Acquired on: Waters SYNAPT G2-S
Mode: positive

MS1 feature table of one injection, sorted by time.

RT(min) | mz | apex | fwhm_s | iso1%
11.00 | 780.902 | 6.3e2 | 3 | 72
11.01 | 669.360 | 7.8e2 | 3 | -
11.01 | 668.356 | 7.4e2 | 3 | -
11.01 | 836.443 | 7.3e2 | 6 | -
11.01 | 725.892 | 7.2e2 | 6 | -
11.01 | 605.323 | 6.8e2 | 3 | -
11.01 | 786.917 | 1.0e3 | 1 | -
11.01 | 732.377 | 8.1e2 | 4 | -
11.01 | 577.341 | 6.0e2 | 5 | -
11.01 | 622.682 | 6.8e2 | 3 | -
11.02 | 837.463 | 6.7e2 | 3 | -
11.02 | 641.671 | 6.2e2 | 3 | -
11.02 | 780.914 | 9.6e2 | 3 | -
11.02 | 594.319 | 8.0e2 | 1 | -
11.02 | 599.326 | 7.2e2 | 10 | -
11.02 | 794.404 | 6.8e2 | 14 | -
11.02 | 780.403 | 6.5e2 | 1 | -
11.03 | 626.342 | 6.8e2 | 3 | -
11.03 | 739.383 | 8.8e2 | 3 | -
11.03 | 622.331 | 7.4e2 | 4 | -
11.03 | 787.416 | 7.3e2 | 2 | -
11.03 | 843.935 | 7.0e2 | 3 | -
11.03 | 727.372 | 6.1e2 | 5 | -
11.03 | 732.387 | 1.3e3 | 9 | -
11.03 | 781.413 | 7.5e2 | 5 | -
11.03 | 594.992 | 6.5e2 | 4 | -
11.04 | 829.455 | 1.2e3 | 4 | -
11.04 | 828.445 | 6.9e2 | 9 | -
11.04 | 787.931 | 6.6e2 | 4 | -
11.04 | 641.005 | 6.2e2 | 5 | -
11.04 | 725.909 | 7.2e2 | 5 | -
11.05 | 631.678 | 7.5e2 | 5 | -
11.05 | 718.397 | 7.4e2 | 5 | -
11.05 | 503.304 | 5.9e2 | 3 | -
11.07 | 774.425 | 1.1e3 | 6 | -
11.07 | 782.413 | 7.7e2 | 7 | -
11.07 | 678.344 | 6.4e2 | 7 | -
11.07 | 849.945 | 6.1e2 | 6 | -
11.07 | 711.395 | 6.1e2 | 4 | -
11.08 | 788.419 | 9.4e2 | 4 | -
11.08 | 740.391 | 7.2e2 | 3 | -
11.08 | 724.379 | 7.1e2 | 3 | -
11.08 | 664.371 | 6.2e2 | 3 | -
11.08 | 684.349 | 9.2e2 | 7 | -
11.08 | 857.446 | 6.5e2 | 3 | -
11.08 | 735.383 | 6.4e2 | 4 | -
11.08 | 634.671 | 6.1e2 | 1 | -
11.08 | 636.003 | 5.9e2 | 7 | -
11.08 | 774.915 | 1.1e3 | 2 | 36
11.08 | 775.429 | 7.1e2 | 6 | -
11.08 | 780.911 | 6.7e2 | 3 | -
11.08 | 802.411 | 6.3e2 | 6 | -
11.08 | 668.022 | 6.0e2 | 6 | -
11.09 | 842.453 | 9.8e2 | 6 | -
11.09 | 584.998 | 9.1e2 | 4 | -
11.09 | 773.933 | 8.7e2 | 8 | -
11.09 | 733.399 | 8.6e2 | 4 | -
11.09 | 726.407 | 8.3e2 | 1 | -
11.09 | 637.016 | 7.7e2 | 1 | -
11.09 | 593.657 | 5.9e2 | 3 | -
11.09 | 549.306 | 6.8e2 | 5 | -
11.09 | 682.356 | 6.8e2 | 2 | -
11.09 | 781.914 | 6.8e2 | 7 | -
11.09 | 836.943 | 6.1e2 | 8 | -
11.09 | 600.664 | 6.0e2 | 4 | -
11.10 | 725.899 | 1.1e3 | 8 | -
11.10 | 780.423 | 1.1e3 | 4 | -
11.10 | 835.444 | 8.8e2 | 8 | 70
11.10 | 794.417 | 8.5e2 | 6 | -
11.10 | 781.909 | 7.2e2 | 3 | -
11.10 | 766.941 | 7.0e2 | 3 | -
11.10 | 829.465 | 1.2e3 | 1 | -
11.10 | 739.377 | 9.5e2 | 5 | -
11.10 | 712.408 | 9.0e2 | 3 | 79
11.10 | 787.425 | 8.7e2 | 7 | -
11.10 | 626.006 | 8.6e2 | 4 | -
11.10 | 628.014 | 8.3e2 | 6 | -
11.10 | 851.456 | 7.0e2 | 4 | -
11.10 | 843.943 | 6.9e2 | 3 | -
11.11 | 766.930 | 9.5e2 | 16 | -
11.11 | 779.928 | 8.1e2 | 2 | 61
11.11 | 788.902 | 7.2e2 | 2 | -
11.11 | 717.390 | 6.3e2 | 3 | -
11.11 | 829.952 | 1.0e3 | 3 | -
11.11 | 843.958 | 9.0e2 | 6 | -
11.11 | 732.898 | 8.6e2 | 5 | -
11.11 | 642.009 | 7.6e2 | 7 | -
11.11 | 640.997 | 7.5e2 | 2 | 76
11.12 | 631.349 | 9.2e2 | 1 | -
11.12 | 581.000 | 7.8e2 | 1 | -
11.12 | 589.999 | 6.7e2 | 4 | -
11.12 | 590.669 | 6.6e2 | 3 | -
11.12 | 838.440 | 6.4e2 | 2 | -
11.12 | 787.937 | 6.3e2 | 2 | -
11.12 | 823.465 | 9.9e2 | 3 | -
11.12 | 829.963 | 8.6e2 | 8 | -
11.12 | 740.387 | 8.4e2 | 3 | -
11.12 | 768.441 | 7.9e2 | 2 | -
11.12 | 843.445 | 7.2e2 | 6 | -
11.12 | 767.435 | 6.8e2 | 9 | -
11.12 | 643.340 | 6.8e2 | 3 | -
11.12 | 741.388 | 6.6e2 | 2 | -
11.12 | 599.658 | 6.4e2 | 10 | -
11.12 | 730.371 | 6.3e2 | 1 | -
11.12 | 787.901 | 6.3e2 | 5 | -
11.12 | 670.363 | 6.0e2 | 4 | -
11.12 | 787.414 | 1.1e3 | 7 | -
11.12 | 801.912 | 6.7e2 | 1 | -
11.12 | 796.420 | 6.7e2 | 4 | -
11.12 | 636.665 | 6.5e2 | 2 | -
11.13 | 849.438 | 8.0e2 | 10 | -
11.13 | 842.442 | 7.1e2 | 4 | -
11.13 | 600.327 | 7.0e2 | 7 | -
11.13 | 594.661 | 6.8e2 | 3 | 85
11.13 | 726.373 | 6.7e2 | 5 | -
11.13 | 837.444 | 9.4e2 | 13 | 82
11.13 | 733.405 | 9.0e2 | 5 | 57
11.13 | 768.423 | 8.8e2 | 4 | -
11.13 | 636.347 | 7.6e2 | 2 | -
11.13 | 821.962 | 7.4e2 | 3 | -
11.13 | 822.969 | 7.3e2 | 1 | -
11.13 | 892.489 | 7.1e2 | 4 | -
11.13 | 794.922 | 6.5e2 | 3 | -
11.14 | 725.399 | 1.0e3 | 12 | -
11.14 | 731.379 | 8.8e2 | 12 | -
11.14 | 773.920 | 6.9e2 | 2 | -
11.14 | 637.020 | 6.7e2 | 1 | -
11.14 | 641.672 | 6.2e2 | 2 | -
11.14 | 788.426 | 1.1e3 | 3 | -
11.14 | 589.663 | 1.1e3 | 11 | -
11.14 | 553.313 | 9.8e2 | 3 | -
11.14 | 781.932 | 9.4e2 | 4 | -
11.14 | 642.349 | 8.3e2 | 2 | -
11.14 | 683.356 | 8.2e2 | 4 | -
11.14 | 626.677 | 7.3e2 | 4 | 81
11.14 | 671.366 | 7.3e2 | 4 | -
11.14 | 727.381 | 7.2e2 | 5 | -
11.14 | 853.444 | 6.8e2 | 2 | -
11.14 | 675.031 | 6.2e2 | 1 | -
11.14 | 679.349 | 6.0e2 | 3 | -
11.14 | 640.338 | 1.0e3 | 5 | -
11.14 | 830.458 | 9.8e2 | 8 | -
11.14 | 594.331 | 9.5e2 | 2 | -
11.14 | 828.964 | 7.3e2 | 10 | -
11.14 | 622.012 | 6.2e2 | 2 | -
11.15 | 711.383 | 7.6e2 | 1 | -
11.15 | 623.018 | 7.3e2 | 3 | -
11.15 | 585.324 | 7.2e2 | 3 | -
11.15 | 767.933 | 1.1e3 | 10 | -
11.15 | 781.438 | 1.0e3 | 2 | -
11.15 | 835.959 | 9.5e2 | 2 | -
11.15 | 636.681 | 9.4e2 | 6 | -
11.15 | 845.451 | 7.0e2 | 5 | 60
11.15 | 658.366 | 6.4e2 | 1 | -
11.15 | 841.435 | 6.3e2 | 3 | -
11.15 | 891.473 | 6.0e2 | 4 | -
11.15 | 850.425 | 6.0e2 | 8 | -
11.16 | 843.468 | 1.1e3 | 1 | -
11.16 | 822.458 | 1.1e3 | 3 | -
11.16 | 773.927 | 1.1e3 | 7 | -
11.16 | 732.891 | 9.7e2 | 9 | -
11.16 | 712.402 | 9.5e2 | 5 | 80
11.16 | 678.372 | 9.1e2 | 2 | -
11.16 | 779.922 | 7.9e2 | 5 | -
11.16 | 682.361 | 7.9e2 | 4 | -
11.16 | 849.943 | 7.3e2 | 9 | -
11.16 | 635.333 | 7.3e2 | 3 | -
11.16 | 599.322 | 7.1e2 | 2 | -
11.16 | 581.004 | 6.9e2 | 2 | -
11.16 | 599.993 | 6.8e2 | 6 | -
11.16 | 626.343 | 6.0e2 | 8 | -
11.16 | 836.449 | 1.2e3 | 5 | 84
11.16 | 795.414 | 1.0e3 | 7 | -
11.16 | 641.340 | 1.0e3 | 4 | -
11.16 | 598.995 | 9.7e2 | 5 | -
11.16 | 672.358 | 9.4e2 | 11 | -
11.16 | 775.931 | 8.6e2 | 4 | -
11.16 | 830.447 | 7.6e2 | 4 | -
11.16 | 684.357 | 7.4e2 | 5 | -
11.16 | 585.999 | 7.3e2 | 3 | -
11.16 | 669.701 | 7.1e2 | 2 | -
11.16 | 646.015 | 6.8e2 | 2 | -
11.16 | 804.430 | 6.1e2 | 2 | -
11.16 | 725.389 | 1.1e3 | 3 | -
11.16 | 719.388 | 9.5e2 | 14 | 70
11.16 | 590.336 | 9.1e2 | 1 | -
11.16 | 590.662 | 8.4e2 | 2 | -
11.16 | 637.676 | 7.2e2 | 7 | 91
11.16 | 594.319 | 6.8e2 | 2 | -
11.16 | 634.012 | 6.4e2 | 2 | -
11.16 | 664.028 | 6.0e2 | 6 | 158
11.16 | 683.701 | 6.0e2 | 2 | -
11.17 | 677.861 | 1.2e3 | 4 | 82
11.17 | 780.938 | 1.1e3 | 11 | -
11.17 | 732.391 | 9.6e2 | 13 | -
11.17 | 594.999 | 8.9e2 | 2 | -
11.17 | 677.687 | 8.1e2 | 5 | -
11.17 | 830.963 | 7.0e2 | 5 | -
11.17 | 782.427 | 7.0e2 | 5 | -
11.17 | 676.353 | 6.3e2 | 9 | -
11.17 | 673.022 | 5.9e2 | 3 | -
11.17 | 788.924 | 1.2e3 | 3 | -
11.17 | 829.450 | 9.2e2 | 5 | -
11.17 | 685.352 | 8.3e2 | 7 | -
11.17 | 543.981 | 8.1e2 | 5 | -
11.17 | 843.938 | 7.5e2 | 7 | -
11.17 | 802.410 | 7.4e2 | 6 | -
11.17 | 594.988 | 7.2e2 | 4 | 110
11.17 | 746.383 | 6.4e2 | 3 | -
11.18 | 851.451 | 9.5e2 | 4 | -
11.18 | 637.346 | 7.1e2 | 9 | -
11.18 | 645.337 | 7.0e2 | 4 | -
11.18 | 719.398 | 6.7e2 | 3 | -
11.18 | 739.384 | 9.1e2 | 8 | -
11.18 | 828.455 | 7.8e2 | 7 | -
11.18 | 670.371 | 7.6e2 | 8 | -
11.18 | 679.363 | 8.7e2 | 5 | -
11.18 | 627.016 | 8.7e2 | 3 | -
11.18 | 549.311 | 8.2e2 | 3 | -
11.18 | 623.344 | 7.8e2 | 7 | -
11.18 | 898.969 | 6.9e2 | 3 | -
11.18 | 671.697 | 6.1e2 | 3 | -
11.19 | 787.933 | 1.2e3 | 2 | -
11.19 | 585.992 | 9.0e2 | 4 | -
11.19 | 632.004 | 8.0e2 | 4 | -
11.19 | 590.986 | 6.7e2 | 5 | -
11.19 | 631.684 | 6.6e2 | 4 | -
11.19 | 768.934 | 6.3e2 | 7 | -
11.20 | 794.915 | 9.8e2 | 9 | -
11.20 | 788.408 | 9.1e2 | 5 | -
11.20 | 850.960 | 8.7e2 | 3 | 51
11.20 | 796.425 | 8.5e2 | 6 | -
11.20 | 891.975 | 8.5e2 | 3 | 75
11.20 | 712.415 | 8.1e2 | 9 | -
11.20 | 830.971 | 7.7e2 | 2 | -
11.20 | 842.955 | 7.2e2 | 7 | -
11.20 | 782.417 | 7.2e2 | 2 | -
11.20 | 829.948 | 6.1e2 | 4 | -
11.20 | 786.407 | 6.0e2 | 3 | -
11.20 | 591.000 | 1.1e3 | 6 | -
11.20 | 585.334 | 1.0e3 | 2 | -
11.20 | 599.667 | 9.0e2 | 5 | -
11.20 | 724.391 | 8.9e2 | 4 | -
11.20 | 641.012 | 7.7e2 | 2 | -
11.20 | 823.960 | 6.9e2 | 4 | 66
11.20 | 636.668 | 6.7e2 | 3 | -
11.20 | 859.453 | 6.7e2 | 4 | -
11.20 | 706.392 | 6.4e2 | 5 | -
11.20 | 668.372 | 6.3e2 | 3 | -
11.20 | 739.369 | 6.0e2 | 3 | -
11.20 | 836.947 | 6.0e2 | 2 | -
11.21 | 767.945 | 9.0e2 | 4 | -
11.21 | 557.308 | 7.8e2 | 4 | -
11.21 | 660.029 | 6.9e2 | 2 | -
11.21 | 580.329 | 6.5e2 | 2 | -
11.21 | 775.924 | 1.2e3 | 4 | 79
11.21 | 627.019 | 1.1e3 | 6 | -
11.21 | 780.918 | 1.1e3 | 6 | -
11.21 | 589.994 | 8.9e2 | 3 | -
11.21 | 631.675 | 8.5e2 | 4 | -
11.21 | 709.380 | 8.3e2 | 1 | -
11.21 | 775.410 | 7.6e2 | 2 | -
11.21 | 595.004 | 7.4e2 | 2 | -
11.21 | 710.377 | 6.7e2 | 2 | -
11.21 | 720.386 | 6.5e2 | 6 | -
11.21 | 581.007 | 6.1e2 | 4 | 124
11.21 | 627.677 | 1.0e3 | 3 | 48
11.21 | 591.333 | 9.9e2 | 5 | -
11.21 | 631.354 | 9.7e2 | 2 | -
11.21 | 772.920 | 8.3e2 | 3 | -
11.21 | 786.907 | 7.7e2 | 2 | -
11.21 | 801.904 | 7.5e2 | 13 | -
11.21 | 740.888 | 7.3e2 | 7 | -
11.21 | 675.033 | 7.3e2 | 1 | -
11.21 | 593.324 | 7.3e2 | 4 | -
11.21 | 727.374 | 7.1e2 | 2 | -
11.21 | 746.370 | 6.6e2 | 3 | -
11.21 | 752.395 | 6.4e2 | 3 | -
11.21 | 781.444 | 6.2e2 | 1 | -
11.21 | 686.351 | 6.0e2 | 2 | -
11.22 | 829.964 | 9.8e2 | 8 | -
11.22 | 822.957 | 8.3e2 | 5 | -
11.22 | 593.996 | 7.5e2 | 8 | -
11.22 | 663.701 | 7.4e2 | 9 | -
11.22 | 664.023 | 7.2e2 | 1 | -
11.22 | 711.394 | 6.7e2 | 4 | -
11.22 | 913.972 | 6.5e2 | 3 | -
11.22 | 845.447 | 6.5e2 | 3 | -
11.22 | 768.440 | 9.6e2 | 7 | -
11.22 | 788.436 | 9.5e2 | 6 | 102
11.23 | 842.449 | 1.2e3 | 5 | 93
11.23 | 717.390 | 1.1e3 | 5 | -
11.23 | 595.660 | 1.1e3 | 3 | -
11.23 | 718.382 | 1.1e3 | 1 | -
11.23 | 851.939 | 1.1e3 | 3 | -
11.23 | 789.927 | 8.8e2 | 8 | -
11.23 | 549.650 | 8.4e2 | 3 | -
11.23 | 835.462 | 8.4e2 | 2 | -
11.23 | 636.010 | 8.1e2 | 3 | -
11.23 | 628.024 | 8.0e2 | 5 | -
11.23 | 719.402 | 7.9e2 | 4 | -
11.23 | 557.648 | 7.4e2 | 1 | -
11.23 | 683.359 | 6.9e2 | 2 | -
11.23 | 724.374 | 6.8e2 | 2 | -
11.23 | 590.003 | 6.7e2 | 3 | -
11.23 | 847.439 | 6.4e2 | 2 | -
11.23 | 631.998 | 6.0e2 | 1 | -
11.23 | 836.460 | 1.1e3 | 7 | 92
11.23 | 781.939 | 1.0e3 | 3 | -
11.23 | 622.008 | 9.5e2 | 2 | 81
11.23 | 665.372 | 8.8e2 | 1 | -
11.23 | 850.455 | 8.3e2 | 1 | 116
11.23 | 604.658 | 8.1e2 | 5 | -
11.23 | 640.006 | 8.1e2 | 4 | -
11.23 | 628.003 | 7.4e2 | 2 | 86
11.23 | 623.358 | 7.3e2 | 12 | -
11.23 | 794.411 | 6.6e2 | 4 | -
11.23 | 641.010 | 6.4e2 | 3 | -
11.23 | 652.008 | 6.0e2 | 1 | -
11.23 | 678.696 | 5.9e2 | 2 | -
11.23 | 823.470 | 1.2e3 | 8 | -
11.23 | 585.328 | 9.6e2 | 4 | -
11.23 | 605.321 | 8.5e2 | 9 | -
11.23 | 627.334 | 8.1e2 | 1 | -
11.23 | 740.396 | 7.8e2 | 4 | -
11.23 | 548.650 | 7.6e2 | 5 | -
11.23 | 852.466 | 7.0e2 | 3 | 71
11.23 | 706.051 | 6.8e2 | 5 | 100
11.23 | 726.889 | 6.2e2 | 3 | -
11.23 | 660.042 | 6.0e2 | 3 | -
11.24 | 830.444 | 9.6e2 | 3 | 84
11.24 | 897.980 | 8.4e2 | 3 | -
11.24 | 899.974 | 7.5e2 | 3 | -
11.24 | 635.677 | 7.3e2 | 8 | -
11.24 | 822.468 | 6.8e2 | 11 | -
11.24 | 779.922 | 6.7e2 | 3 | -
11.24 | 890.990 | 6.5e2 | 4 | 84
11.24 | 600.327 | 1.1e3 | 3 | -
11.24 | 835.957 | 9.2e2 | 7 | -
11.24 | 665.034 | 9.0e2 | 4 | -
11.24 | 627.688 | 8.5e2 | 3 | -
11.24 | 823.454 | 8.0e2 | 2 | -
11.24 | 710.387 | 7.7e2 | 12 | -
11.24 | 877.992 | 6.8e2 | 10 | -
11.24 | 618.689 | 6.6e2 | 4 | -
11.24 | 621.351 | 6.2e2 | 3 | -
11.25 | 836.969 | 1.2e3 | 11 | -
11.25 | 843.449 | 1.2e3 | 13 | 89
11.25 | 646.336 | 8.5e2 | 2 | -
11.25 | 782.939 | 8.2e2 | 5 | -
11.25 | 633.340 | 7.4e2 | 4 | -
11.25 | 594.317 | 7.3e2 | 2 | -
11.25 | 669.363 | 7.2e2 | 5 | -
11.25 | 738.386 | 6.9e2 | 4 | -
11.25 | 635.997 | 6.8e2 | 3 | -
11.25 | 558.984 | 6.8e2 | 2 | -
11.25 | 663.033 | 6.8e2 | 6 | 115
11.25 | 593.663 | 6.5e2 | 4 | -
11.25 | 892.493 | 6.3e2 | 5 | -
11.26 | 631.683 | 8.3e2 | 4 | -
11.26 | 885.483 | 8.0e2 | 2 | 73
11.26 | 768.429 | 7.1e2 | 3 | 72
11.26 | 740.381 | 6.8e2 | 4 | -
11.26 | 642.677 | 6.6e2 | 2 | -
11.26 | 829.451 | 1.0e3 | 5 | -
11.26 | 636.018 | 8.4e2 | 2 | -
11.26 | 591.328 | 7.7e2 | 4 | -
11.26 | 852.450 | 7.0e2 | 6 | -
11.26 | 645.670 | 6.8e2 | 5 | -
11.26 | 741.387 | 6.7e2 | 3 | -
11.26 | 580.665 | 6.7e2 | 2 | -
11.26 | 585.656 | 6.5e2 | 4 | -
11.26 | 659.705 | 9.1e2 | 2 | -
11.26 | 782.435 | 8.9e2 | 12 | -
11.26 | 673.368 | 8.8e2 | 4 | -
11.26 | 724.387 | 8.7e2 | 3 | -
11.26 | 673.019 | 8.4e2 | 4 | -
11.26 | 794.423 | 7.2e2 | 2 | -
11.26 | 731.390 | 6.9e2 | 4 | -
11.26 | 637.009 | 6.7e2 | 5 | -
11.26 | 630.682 | 6.7e2 | 5 | 92
11.26 | 684.854 | 6.4e2 | 7 | -
11.26 | 633.023 | 6.2e2 | 1 | -
11.27 | 705.389 | 1.2e3 | 2 | -
11.27 | 632.680 | 1.1e3 | 5 | 62
11.27 | 795.928 | 1.1e3 | 9 | -
11.27 | 836.471 | 9.9e2 | 5 | -
11.27 | 734.399 | 9.4e2 | 4 | -
11.27 | 701.389 | 8.2e2 | 2 | -
11.27 | 590.340 | 8.2e2 | 4 | -
11.27 | 674.366 | 7.7e2 | 9 | -
11.27 | 646.345 | 7.0e2 | 2 | -
11.27 | 678.371 | 6.9e2 | 5 | -
11.27 | 622.357 | 6.5e2 | 6 | -
11.27 | 590.327 | 1.2e3 | 8 | -
11.27 | 899.485 | 9.8e2 | 4 | -
11.27 | 595.000 | 9.8e2 | 8 | -
11.27 | 598.989 | 8.7e2 | 9 | -
11.27 | 678.355 | 8.4e2 | 4 | -
11.27 | 586.004 | 8.1e2 | 3 | 122
